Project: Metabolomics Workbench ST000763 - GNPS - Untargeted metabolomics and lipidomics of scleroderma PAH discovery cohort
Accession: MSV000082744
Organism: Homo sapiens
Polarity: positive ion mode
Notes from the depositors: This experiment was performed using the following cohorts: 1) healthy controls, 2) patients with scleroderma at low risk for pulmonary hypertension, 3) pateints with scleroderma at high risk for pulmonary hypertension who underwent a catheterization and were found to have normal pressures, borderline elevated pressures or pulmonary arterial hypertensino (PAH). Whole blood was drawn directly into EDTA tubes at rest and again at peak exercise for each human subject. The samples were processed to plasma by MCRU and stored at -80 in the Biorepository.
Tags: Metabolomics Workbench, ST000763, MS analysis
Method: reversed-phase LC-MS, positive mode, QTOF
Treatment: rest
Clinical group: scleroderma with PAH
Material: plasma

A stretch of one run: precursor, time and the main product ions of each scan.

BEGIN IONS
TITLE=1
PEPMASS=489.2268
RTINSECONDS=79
59.063 26
105.070 1
119.085 8
120.089 3
133.065 4
134.059 1
134.072 1
135.080 3
136.080 2
189.128 1
209.113 1
231.112 1
232.099 1
249.113 5
250.116 3
280.216 1
281.133 1
281.148 1
282.139 3
291.159 2
296.116 1
375.120 1
392.346 1
398.207 1
415.212 3
416.217 11
418.375 1
418.392 1
431.176 4
436.384 2
453.376 1
471.288 1
471.337 2
472.279 24
487.675 1
489.227 100
END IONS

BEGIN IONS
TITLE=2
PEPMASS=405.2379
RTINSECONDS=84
111.009 7
112.012 5
113.013 3
129.019 42
130.022 18
131.023 21
139.002 27
140.006 15
141.007 13
157.012 17
158.016 12
159.018 12
185.081 39
186.085 33
187.086 32
213.074 8
214.078 7
215.082 9
217.034 8
218.038 9
219.039 12
259.154 11
260.159 13
261.159 24
270.140 4
271.145 6
273.095 6
274.102 10
275.103 18
323.199 4
329.159 7
330.162 16
331.165 53
362.226 6
363.228 29
405.241 100
END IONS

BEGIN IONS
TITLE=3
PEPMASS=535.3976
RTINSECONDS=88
104.109 4
105.112 1
132.112 1
132.141 1
133.092 1
162.957 1
255.158 3
267.165 1
283.189 3
339.246 16
404.359 2
404.383 1
419.239 2
420.193 1
431.203 1
440.119 1
475.171 6
475.210 2
475.297 4
476.225 20
479.262 4
482.368 3
494.101 2
499.373 2
500.391 2
517.389 1
518.316 3
518.390 8
535.394 100
END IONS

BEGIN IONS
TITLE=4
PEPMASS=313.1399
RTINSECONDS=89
65.040 3
88.114 2
91.056 77
121.028 3
149.023 100
155.107 2
192.919 2
205.087 30
239.074 4
253.195 4
254.143 3
271.143 3
277.248 3
281.255 8
295.229 6
296.199 2
296.268 4
END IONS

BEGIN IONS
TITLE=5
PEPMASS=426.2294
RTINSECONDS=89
85.030 28
88.113 10
281.138 6
282.139 12
365.195 11
366.197 100
367.286 9
END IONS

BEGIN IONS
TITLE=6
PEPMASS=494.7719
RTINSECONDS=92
89.119 20
102.129 5
184.066 58
229.004 81
380.109 10
413.321 11
417.295 22
434.373 22
435.176 100
436.180 78
477.218 58
477.316 12
478.224 23
478.244 35
END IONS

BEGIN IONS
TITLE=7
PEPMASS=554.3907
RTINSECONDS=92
104.107 3
184.073 12
478.327 8
496.339 100
554.392 14
END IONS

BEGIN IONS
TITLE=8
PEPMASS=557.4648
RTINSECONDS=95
89.061 14
90.064 3
133.086 29
134.090 8
177.112 17
178.115 7
221.139 4
222.142 2
283.176 3
284.177 3
327.202 4
328.203 4
371.228 76
372.231 100
392.361 3
486.397 3
498.342 2
499.349 9
504.412 13
522.421 49
526.299 2
540.421 46
555.669 3
END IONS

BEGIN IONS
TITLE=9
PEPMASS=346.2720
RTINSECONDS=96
67.052 1
81.073 1
93.071 1
98.985 19
107.086 1
109.104 2
119.093 1
131.082 1
135.117 1
141.099 1
145.101 1
171.115 1
174.990 11
176.990 5
187.140 1
201.130 1
201.159 2
214.053 2
250.999 8
252.997 8
269.120 1
284.022 3
286.070 1
293.228 1
302.031 3
311.208 1
311.256 3
311.275 2
311.300 2
328.207 1
329.005 45
329.089 5
329.239 1
329.263 2
329.286 2
346.274 100
END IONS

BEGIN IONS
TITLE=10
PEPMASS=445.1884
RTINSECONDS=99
57.074 2
83.051 1
111.021 1
147.024 1
156.979 1
159.022 1
159.076 1
174.129 1
175.055 1
177.066 1
187.034 1
205.042 1
215.141 2
223.052 13
241.056 1
241.197 2
243.179 2
257.037 3
271.209 5
279.110 5
279.123 2
281.136 2
297.126 3
333.065 9
335.178 5
335.206 1
371.080 1
389.126 25
427.324 1
428.305 1
428.326 1
445.190 100
END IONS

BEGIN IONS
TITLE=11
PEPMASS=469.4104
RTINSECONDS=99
89.061 19
90.064 4
133.085 31
134.089 10
177.112 14
178.114 6
195.122 4
196.125 2
239.148 4
240.152 3
283.175 100
284.178 97
349.343 2
397.346 2
405.375 2
415.356 17
433.368 21
451.377 4
452.364 67
END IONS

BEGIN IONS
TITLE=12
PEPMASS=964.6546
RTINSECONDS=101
459.250 7
496.337 1
518.321 100
544.337 11
904.534 1
964.655 31
END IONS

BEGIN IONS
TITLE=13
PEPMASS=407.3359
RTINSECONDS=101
57.073 3
59.071 3
89.059 23
98.995 4
133.084 15
133.097 5
149.021 28
151.093 5
155.017 5
177.115 3
195.111 3
208.026 3
239.149 100
266.113 11
282.045 26
286.978 7
308.267 4
320.207 8
324.163 4
347.249 8
349.217 12
371.294 13
389.207 35
389.341 19
407.341 91
END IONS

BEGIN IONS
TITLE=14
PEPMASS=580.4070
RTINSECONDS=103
104.107 2
184.073 11
497.090 1
504.342 7
522.355 100
539.133 1
580.402 22
END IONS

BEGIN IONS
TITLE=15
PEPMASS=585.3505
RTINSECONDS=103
59.063 13
113.097 4
171.148 12
184.072 1
251.199 2
251.209 1
252.203 2
279.238 1
299.142 1
317.271 1
343.194 4
361.229 2
392.366 1
408.324 1
450.369 1
473.264 6
522.433 1
525.211 1
527.306 1
532.316 1
532.427 1
532.452 2
549.447 1
550.451 7
567.380 1
567.405 1
567.457 1
568.462 5
585.352 100
END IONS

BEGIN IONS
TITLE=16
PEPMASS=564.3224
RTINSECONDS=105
88.113 19
100.113 5
119.085 5
133.064 4
220.124 2
223.147 2
235.149 11
237.164 3
247.170 2
279.126 4
279.232 2
284.192 2
313.133 2
331.143 7
339.253 26
340.254 31
413.197 15
435.167 4
465.216 5
477.211 4
529.420 7
547.267 27
547.336 2
547.434 4
562.627 3
564.321 100
END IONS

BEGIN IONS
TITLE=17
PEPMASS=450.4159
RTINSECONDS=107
59.066 1
88.073 1
88.113 63
102.131 1
317.250 1
319.198 1
335.176 2
355.041 1
387.328 2
397.306 5
405.241 2
414.337 1
415.321 4
432.338 4
432.364 4
433.154 23
433.198 2
433.235 7
433.343 2
450.415 100
END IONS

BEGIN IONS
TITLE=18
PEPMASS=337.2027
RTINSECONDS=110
71.085 3
84.082 3
89.061 27
90.064 7
124.989 6
133.085 6
134.092 6
148.984 4
151.095 100
152.099 62
153.018 5
156.977 8
169.159 3
170.997 14
182.996 3
185.011 13
187.114 7
193.176 5
194.100 5
199.020 3
201.043 3
211.022 5
216.945 3
223.098 3
225.039 11
236.143 8
239.058 5
254.155 9
279.099 15
295.209 6
319.194 88
319.260 4
319.286 3
320.287 65
333.142 4
335.153 9
END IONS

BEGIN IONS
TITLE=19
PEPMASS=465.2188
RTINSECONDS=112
119.085 8
131.086 4
143.085 2
149.052 1
165.044 2
167.064 5
193.104 2
195.116 3
197.070 6
208.121 2
209.126 1
209.142 2
213.050 3
220.124 24
222.142 2
223.149 10
224.170 2
225.068 6
235.147 100
237.164 21
249.157 2
259.013 5
281.109 11
299.120 5
313.132 9
330.093 1
331.145 50
345.200 2
402.341 1
409.104 2
412.323 4
429.337 3
430.339 6
447.347 2
448.354 10
465.219 42
END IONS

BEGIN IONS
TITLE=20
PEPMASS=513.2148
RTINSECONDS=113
104.106 1
184.072 6
185.075 3
186.077 3
187.079 1
250.985 1
393.181 2
442.376 1
457.152 100
460.381 1
478.395 1
495.354 5
496.406 4
513.213 41
END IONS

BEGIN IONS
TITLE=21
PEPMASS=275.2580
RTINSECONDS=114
59.061 12
88.114 23
89.063 26
107.075 54
131.964 25
154.978 100
163.110 46
173.098 5
215.038 24
216.128 6
216.142 12
219.174 18
258.177 19
275.258 13
END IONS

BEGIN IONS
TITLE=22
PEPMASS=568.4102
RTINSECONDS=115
104.107 2
184.073 10
492.345 6
510.356 100
568.408 16
END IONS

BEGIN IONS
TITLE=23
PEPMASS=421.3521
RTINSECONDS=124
89.061 9
121.106 2
129.014 3
133.084 9
133.099 2
135.123 1
157.015 5
177.115 7
185.073 2
186.083 2
195.128 3
217.032 2
239.148 48
256.974 3
256.995 4
265.211 1
274.103 4
278.152 1
296.168 4
319.194 5
320.204 2
321.135 4
326.035 3
330.166 14
385.304 2
403.305 5
403.361 9
421.347 100
END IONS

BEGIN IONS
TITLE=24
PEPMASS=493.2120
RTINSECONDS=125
57.072 1
147.025 1
147.115 1
159.080 2
193.039 2
205.040 1
213.163 2
215.143 8
223.052 14
241.062 1
243.175 2
252.205 1
271.206 10
279.114 16
321.027 21
335.177 27
364.176 2
377.093 34
420.238 1
433.154 100
476.310 2
493.210 5
END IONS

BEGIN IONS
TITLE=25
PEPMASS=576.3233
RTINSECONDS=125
88.113 51
119.086 15
133.065 3
135.080 1
235.148 1
243.102 1
263.128 7
307.116 2
397.201 8
411.182 3
433.157 1
531.275 40
574.484 1
576.323 100
END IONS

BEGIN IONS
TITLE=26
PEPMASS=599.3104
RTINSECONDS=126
69.046 9
111.049 1
111.090 4
119.085 13
133.066 3
163.110 2
179.106 2
217.163 2
219.174 18
235.151 2
237.165 1
252.068 1
263.128 4
307.121 3
321.266 1
346.183 1
397.201 8
411.182 3
414.179 2
455.127 2
470.229 9
511.203 4
512.368 1
526.294 2
531.271 54
539.352 1
545.482 1
581.458 4
581.487 1
597.428 1
599.308 100
END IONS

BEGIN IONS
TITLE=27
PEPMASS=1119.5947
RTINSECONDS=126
59.063 1
531.270 2
532.278 2
589.326 100
630.378 12
631.383 23
1119.594 12
END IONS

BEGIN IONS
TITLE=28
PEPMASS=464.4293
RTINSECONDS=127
84.088 1
88.114 79
155.012 1
171.138 35
223.173 3
273.260 1
292.299 28
303.185 2
310.312 26
313.210 1
390.270 6
401.344 4
401.357 2
404.165 3
404.254 2
411.317 4
411.336 2
429.336 5
446.300 12
447.337 12
447.370 2
462.850 3
464.432 100
END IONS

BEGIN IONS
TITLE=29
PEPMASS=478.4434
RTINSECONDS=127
88.114 50
102.129 81
127.086 3
175.152 1
223.065 9
250.161 6
296.189 2
298.192 3
299.191 2
327.225 5
356.257 3
358.219 5
377.200 31
395.211 3
397.333 5
401.221 4
415.354 3
418.246 2
425.335 5
442.392 2
443.356 23
460.286 6
460.348 4
461.304 6
461.364 22
478.448 100
END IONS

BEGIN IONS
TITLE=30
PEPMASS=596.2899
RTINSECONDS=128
88.113 37
100.114 3
184.070 4
280.234 7
307.259 3
316.199 6
317.212 6
317.249 4
405.379 4
406.379 12
424.377 5
435.352 4
436.343 11
448.377 4
455.129 8
463.385 5
478.402 4
499.059 4
511.185 4
524.440 4
536.275 26
536.295 7
536.322 5
537.285 3
543.453 9
543.492 4
552.190 9
560.467 33
560.483 20
561.473 32
561.496 7
578.485 85
579.474 11
579.504 5
594.541 9
596.287 100
END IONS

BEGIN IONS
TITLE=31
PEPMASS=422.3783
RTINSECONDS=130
88.113 4
88.120 1
89.061 2
100.117 1
109.103 1
127.114 3
133.084 7
149.024 15
195.124 19
210.083 2
240.163 2
251.067 2
301.200 2
321.225 1
327.041 3
327.056 4
331.162 4
339.208 2
357.095 3
362.227 9
377.333 13
405.204 6
405.241 3
405.271 2
405.338 13
422.380 100
END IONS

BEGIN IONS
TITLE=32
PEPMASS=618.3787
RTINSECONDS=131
88.114 49
119.086 1
531.274 3
558.447 2
616.407 1
618.377 100
END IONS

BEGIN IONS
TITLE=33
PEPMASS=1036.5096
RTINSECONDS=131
119.085 4
235.152 1
263.126 2
307.117 2
397.200 6
411.179 4
488.239 1
489.215 2
506.347 1
531.276 100
532.278 1
546.354 2
547.275 1
548.300 47
548.362 2
554.273 1
976.648 1
1036.510 55
END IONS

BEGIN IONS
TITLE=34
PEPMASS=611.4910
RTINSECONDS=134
184.074 3
278.219 1
279.232 2
280.234 2
295.195 84
313.208 2
355.222 4
506.356 2
524.366 25
551.435 100
553.264 3
558.456 4
569.440 1
576.472 14
593.481 1
594.478 14
END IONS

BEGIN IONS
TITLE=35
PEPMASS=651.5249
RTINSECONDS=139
59.064 9
104.108 2
184.073 39
185.076 8
525.374 3
546.350 3
593.493 3
631.301 2
634.350 2
651.528 100
END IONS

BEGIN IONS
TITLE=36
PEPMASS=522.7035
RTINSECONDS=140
88.110 79
184.066 36
241.169 28
468.392 58
469.394 58
481.375 39
504.411 100
504.429 40
505.393 30
505.432 40
END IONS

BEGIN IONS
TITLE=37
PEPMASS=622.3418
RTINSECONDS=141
104.108 3
162.947 1
184.074 5
218.973 1
296.045 1
323.225 1
447.215 2
459.212 3
503.246 1
506.292 6
524.373 2
562.316 10
563.311 1
587.455 1
587.473 1
605.414 1
620.350 1
622.340 100
END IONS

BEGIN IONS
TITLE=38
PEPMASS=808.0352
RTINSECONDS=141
104.109 2
487.285 18
543.340 3
543.358 1
546.352 100
547.349 3
547.378 1
627.439 1
808.033 29
END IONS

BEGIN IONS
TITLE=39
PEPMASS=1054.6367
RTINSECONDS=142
184.072 1
506.363 2
524.373 100
530.386 1
546.353 1
1054.635 20
END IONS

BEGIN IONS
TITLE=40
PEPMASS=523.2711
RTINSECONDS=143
59.063 13
104.108 1
161.135 1
184.074 3
189.164 1
191.181 1
223.149 1
235.150 2
263.222 1
279.225 1
313.132 1
321.207 1
327.201 1
327.302 1
331.148 2
345.280 1
371.325 1
385.299 2
403.213 50
421.219 1
455.131 1
459.415 1
460.224 1
463.141 1
463.223 5
463.273 1
463.303 1
469.402 5
487.409 4
488.394 1
501.300 1
505.342 1
505.424 20
506.364 2
521.753 1
523.273 100
END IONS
